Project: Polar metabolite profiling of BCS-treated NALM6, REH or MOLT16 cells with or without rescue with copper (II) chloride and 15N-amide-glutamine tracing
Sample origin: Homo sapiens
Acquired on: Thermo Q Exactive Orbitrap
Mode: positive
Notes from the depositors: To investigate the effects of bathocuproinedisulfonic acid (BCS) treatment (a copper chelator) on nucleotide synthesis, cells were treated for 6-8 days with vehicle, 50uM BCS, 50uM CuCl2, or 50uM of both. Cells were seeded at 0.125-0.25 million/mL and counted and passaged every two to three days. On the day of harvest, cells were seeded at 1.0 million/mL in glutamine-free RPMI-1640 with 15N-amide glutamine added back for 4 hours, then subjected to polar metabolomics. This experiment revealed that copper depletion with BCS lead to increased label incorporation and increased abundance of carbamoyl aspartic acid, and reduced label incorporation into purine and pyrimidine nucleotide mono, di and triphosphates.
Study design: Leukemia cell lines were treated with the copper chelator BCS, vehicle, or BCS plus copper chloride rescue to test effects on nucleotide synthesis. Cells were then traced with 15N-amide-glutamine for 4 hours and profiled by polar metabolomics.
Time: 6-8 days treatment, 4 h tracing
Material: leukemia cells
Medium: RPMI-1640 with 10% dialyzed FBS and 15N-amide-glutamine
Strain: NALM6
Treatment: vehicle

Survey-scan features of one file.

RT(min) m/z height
5.62 101.071 5.7e5
5.62 137.082 5.6e5
5.62 97.076 5.0e5
5.62 73.076 4.5e5
5.62 122.071 4.1e5
5.62 98.071 4.1e5
5.62 151.098 4.0e5
5.62 136.087 4.0e5
5.62 222.097 3.7e5
5.62 154.098 3.3e5
5.62 163.098 2.6e5
5.62 126.066 2.2e5
5.62 150.103 2.2e5
5.62 103.500 2.2e5
5.62 241.027 2.1e5
5.62 193.109 2.0e5
5.62 175.098 2.0e5
5.62 152.082 1.8e5
5.62 156.077 1.8e5
5.62 138.066 1.8e5
5.62 477.950 1.8e5
5.62 138.103 1.6e5
5.62 190.108 1.6e5
5.62 284.069 1.5e5
5.62 90.219 1.4e5
5.62 164.082 1.4e5
5.62 168.113 1.4e5
5.62 181.109 1.4e5
5.62 177.114 1.3e5
5.62 187.098 1.2e5
5.62 142.098 1.2e5
5.62 117.066 1.1e5
5.62 232.119 1.1e5
5.62 178.098 1.0e5
5.62 413.778 9.4e4
5.62 218.103 9.0e4
5.62 207.124 8.5e4
5.62 247.011 7.4e4
5.62 275.123 6.2e4
5.65 90.108 4.1e5
5.65 145.986 6.5e4
5.65 266.088 6.2e4
5.67 414.042 3.3e5
5.67 184.108 1.0e5
5.67 232.154 9.2e4
5.67 90.220 8.6e4
5.70 398.976 4.6e5
5.70 215.066 4.0e5
5.70 208.064 1.9e5
5.70 309.125 1.5e5
5.70 403.004 1.3e5
5.70 276.070 1.2e5
5.70 128.059 9.8e4
5.70 384.001 8.2e4
5.70 112.051 8.0e4
5.72 287.086 2.5e5
5.72 438.059 1.9e5
5.72 345.085 1.3e5
5.72 245.076 1.1e5
5.72 144.081 8.7e4
5.72 152.034 7.5e4
5.72 197.056 6.6e4
5.74 271.037 6.6e5
5.74 760.955 1.5e5
5.74 217.097 1.3e5
5.74 132.096 1.3e5
5.74 353.015 1.1e5
5.74 667.009 9.4e4
5.74 697.016 7.7e4
5.77 302.988 2.7e5
5.77 132.107 1.6e5
5.77 347.981 7.6e4
5.77 141.123 7.6e4
5.77 127.073 7.5e4
5.77 304.065 6.7e4
5.79 366.984 4.4e5
5.79 204.087 2.9e5
5.79 140.017 2.9e5
5.79 188.093 1.5e5
5.79 114.045 1.3e5
5.79 526.022 1.3e5
5.79 203.062 8.2e4
5.79 261.060 7.7e4
5.79 336.325 6.3e4
5.82 764.987 1.7e5
5.82 168.090 1.3e5
5.82 173.056 1.1e5
5.82 90.547 9.1e4
5.82 170.081 8.1e4
5.82 113.048 8.0e4
5.82 200.056 7.5e4
5.82 212.955 6.7e4
5.82 254.124 6.6e4
5.84 153.042 4.7e5
5.84 778.966 2.4e5
5.84 283.037 1.9e5
5.84 173.129 1.3e5
5.84 337.010 1.0e5
5.84 272.991 6.1e4
5.87 138.116 5.8e5
5.87 382.999 4.5e5
5.87 133.099 3.7e5
5.87 122.006 2.5e5
5.87 158.118 2.3e5
5.87 406.014 2.0e5
5.87 91.107 1.1e5
5.89 346.977 4.9e5
5.89 231.097 2.9e5
5.89 320.998 2.1e5
5.89 289.071 1.0e5
5.89 139.115 8.7e4
5.89 768.547 6.9e4
5.91 426.022 1.1e5
5.91 812.610 9.1e4
5.91 784.578 7.4e4
5.91 367.987 6.6e4
5.91 149.071 6.4e4
5.94 73.076 5.2e5
5.94 101.071 5.1e5
5.94 97.076 5.0e5
5.94 184.006 4.1e5
5.94 560.044 2.3e5
5.94 111.092 2.1e5
5.94 99.055 1.7e5
5.94 145.097 1.5e5
5.94 170.093 1.2e5
5.94 115.087 1.1e5
5.94 191.093 1.0e5
5.94 811.599 9.9e4
5.94 343.112 7.4e4
5.94 188.129 6.0e4
5.96 150.001 3.7e5
5.96 132.098 1.7e5
5.96 567.062 1.2e5
5.96 194.085 6.7e4
5.96 537.193 6.2e4
5.99 130.061 1.6e5
5.99 169.019 1.1e5
5.99 813.680 6.8e4
5.99 211.169 6.7e4
5.99 172.116 6.7e4
6.01 112.087 6.1e5
6.01 140.082 5.2e5
6.01 137.082 4.9e5
6.01 136.087 3.8e5
6.01 151.098 3.8e5
6.01 122.071 3.8e5
6.01 126.103 3.6e5
6.01 481.048 3.0e5
6.01 163.098 3.0e5
6.01 154.098 2.9e5
6.01 179.093 2.3e5
6.01 309.064 2.3e5
6.01 110.071 2.1e5
6.01 126.066 2.0e5
6.01 123.067 1.9e5
6.01 149.082 1.9e5
6.01 138.103 1.9e5
6.01 836.907 1.9e5
6.01 166.098 1.9e5
6.01 127.087 1.8e5
6.01 152.082 1.7e5
6.01 138.066 1.6e5
6.01 148.087 1.5e5
6.01 175.098 1.5e5
6.01 165.114 1.5e5
6.01 169.109 1.5e5
6.01 150.103 1.3e5
6.01 167.093 1.3e5
6.01 178.109 1.3e5
6.01 165.077 1.3e5
6.01 202.109 1.2e5
6.01 164.082 1.1e5
6.01 134.071 1.0e5
6.01 153.077 1.0e5
6.01 139.087 9.9e4
6.01 225.087 9.6e4
6.01 404.981 9.2e4
6.01 440.942 8.2e4
6.01 215.103 7.6e4
6.01 461.206 6.7e4
6.01 109.076 6.4e4
6.01 168.069 6.4e4
6.01 294.115 6.3e4
6.04 191.028 2.3e5
6.04 735.569 7.7e4
6.04 149.060 7.5e4
6.06 339.025 2.6e5
6.06 125.023 6.5e4
6.08 338.034 4.4e5
6.08 164.092 2.3e5
6.08 299.122 1.2e5
6.08 277.102 1.2e5
6.11 190.071 2.9e5
6.11 143.034 9.0e4
6.11 196.061 7.6e4
6.11 275.123 6.9e4
6.11 182.191 6.7e4
6.11 297.133 6.5e4
6.13 118.065 1.2e5
6.13 216.086 6.5e4
6.16 146.060 1.9e5
6.16 331.112 6.6e4
6.16 307.266 6.4e4
6.16 664.455 6.3e4
6.16 150.065 6.3e4
6.18 125.090 2.7e5
6.18 144.081 1.3e5
6.18 176.092 1.3e5
6.18 159.092 1.1e5
6.18 502.244 9.2e4
6.18 151.057 7.3e4
6.18 237.196 6.1e4
6.21 336.022 5.3e5
6.21 556.030 2.5e5
6.21 320.022 1.5e5
6.23 210.061 1.3e5
6.23 155.075 1.3e5
6.23 157.079 6.9e4
6.23 536.166 6.7e4
6.23 164.067 6.2e4
6.23 681.478 6.1e4
6.23 517.999 6.1e4
6.25 130.159 5.5e5
6.25 284.069 5.1e5
6.25 119.082 2.4e5
6.25 103.087 1.9e5
6.25 157.072 1.5e5
6.25 320.068 8.0e4
6.25 157.134 7.9e4
6.25 293.040 7.8e4
6.25 353.022 6.8e4
6.28 217.082 3.8e5
6.28 140.044 2.9e5
6.28 137.045 2.9e5
6.28 72.044 1.7e5
6.28 548.011 1.7e5
6.28 134.118 1.2e5
6.28 156.079 1.2e5
6.28 466.906 1.0e5
6.28 321.015 7.8e4
6.28 151.058 7.4e4
6.28 193.159 6.2e4
6.30 131.082 2.7e5
6.30 107.065 1.1e5
6.33 516.038 2.2e5
6.33 451.936 9.7e4
6.35 131.034 1.5e5
6.35 156.067 1.2e5
6.35 193.054 1.1e5
6.35 199.072 7.3e4
6.35 290.268 6.2e4
6.38 319.064 6.5e5
6.38 156.066 1.2e5
6.38 733.000 1.0e5
6.38 413.976 8.1e4
6.40 450.932 4.5e5
6.40 317.096 1.7e5
6.42 230.102 7.6e4
6.42 305.058 6.4e4
6.45 103.058 2.0e5
6.45 691.991 9.7e4
6.45 452.928 6.5e4
6.47 189.087 1.9e5
6.55 212.055 3.4e5
6.55 85.076 2.5e5
6.55 302.242 6.5e4
6.57 194.045 7.3e4
6.64 155.048 4.5e5
6.64 128.144 1.9e5
6.67 152.057 2.4e5
6.69 459.974 1.2e5
6.69 201.051 7.1e4
6.72 146.045 4.8e5
6.72 97.076 1.5e5
6.74 475.952 6.0e4
6.77 203.139 1.4e5
6.77 418.947 9.6e4
6.77 188.056 8.3e4
6.77 421.959 6.8e4
6.79 178.123 1.8e5
6.79 90.547 1.7e5
6.79 818.927 1.1e5
6.79 118.123 7.9e4
6.82 129.102 2.1e5
6.82 436.930 1.4e5
6.82 304.065 6.6e4
6.84 98.071 4.3e5
6.84 197.056 1.3e5
6.84 830.904 1.3e5
6.87 127.087 7.0e4
6.89 230.065 2.0e5
6.89 102.128 1.7e5
6.89 435.937 1.5e5
6.89 366.174 1.2e5
6.89 220.027 7.3e4
6.94 852.173 1.1e5
6.96 90.091 1.5e5
6.96 602.001 6.7e4
6.96 193.109 6.2e4
6.99 161.092 9.4e4
7.01 154.098 1.2e5
7.01 73.076 8.1e4
7.01 165.088 7.5e4
7.01 513.085 7.3e4
7.01 149.082 6.7e4
7.01 179.093 6.4e4
7.04 72.081 5.8e5
7.04 852.882 2.5e5
7.04 132.095 2.3e5
7.04 168.077 1.5e5
7.04 123.097 1.5e5
7.04 630.046 1.2e5
7.04 496.939 1.0e5
7.04 247.109 7.5e4
7.04 85.028 7.1e4
7.04 146.062 6.3e4
7.06 240.109 2.1e5
7.06 177.088 1.8e5
7.06 224.039 1.4e5
7.06 103.039 1.2e5
7.09 222.055 1.0e5
7.09 288.195 6.5e4
7.11 302.242 8.5e4
7.11 413.140 6.8e4
7.14 436.141 2.5e5
7.14 242.124 2.4e5
7.14 457.303 1.1e5
7.14 335.156 9.7e4
7.14 722.506 8.4e4
7.16 440.942 4.7e5
7.16 181.029 3.6e5
7.16 220.094 2.6e5
7.16 461.358 1.9e5
7.16 804.939 1.3e5
7.16 140.002 1.3e5
7.16 124.024 1.2e5
7.16 408.970 1.2e5
7.16 456.916 1.0e5
7.16 241.117 9.2e4
7.16 518.257 8.3e4
7.16 858.890 8.1e4
7.19 116.066 6.4e5
7.19 230.186 3.8e5
7.19 197.001 2.6e5
7.19 444.378 1.8e5
7.19 206.077 1.8e5
7.19 116.063 1.5e5
7.19 161.165 1.3e5
7.19 199.001 1.1e5
7.19 183.062 1.1e5
7.19 176.140 1.0e5
7.19 146.165 7.0e4
7.21 173.201 2.7e5
7.21 168.069 9.5e4
7.21 101.115 7.3e4
7.21 188.092 6.2e4
7.23 271.091 1.8e5
7.23 116.077 1.7e5
7.23 190.084 1.6e5
7.23 121.040 1.4e5
7.23 304.149 1.3e5
7.23 116.038 1.2e5
7.23 243.110 1.1e5
7.23 317.085 1.1e5
7.23 410.967 1.1e5
7.23 256.081 1.0e5
7.23 432.148 1.0e5
7.23 164.092 9.4e4
7.23 176.128 7.4e4
7.23 449.223 7.3e4
7.23 318.164 7.0e4
7.23 592.259 6.7e4
7.23 317.096 6.2e4
7.26 130.050 6.3e5
7.26 214.032 3.1e5
7.26 367.003 3.0e5
7.26 388.986 2.9e5
7.26 190.108 2.6e5
7.26 191.103 2.6e5
7.26 806.937 2.2e5
7.26 109.040 2.0e5
7.26 305.096 2.0e5
7.26 172.061 1.9e5
7.26 201.087 1.9e5
7.26 784.953 1.6e5
7.26 361.123 1.6e5
7.26 143.045 1.5e5
7.26 433.107 1.5e5
7.26 371.052 1.4e5
7.26 158.093 1.4e5
7.26 244.080 1.4e5
7.26 559.996 1.3e5
7.26 277.054 1.3e5
7.26 125.035 1.2e5
7.26 258.107 1.2e5
7.26 776.960 1.2e5
7.26 778.511 9.5e4
7.26 243.097 8.8e4
7.26 319.112 8.1e4
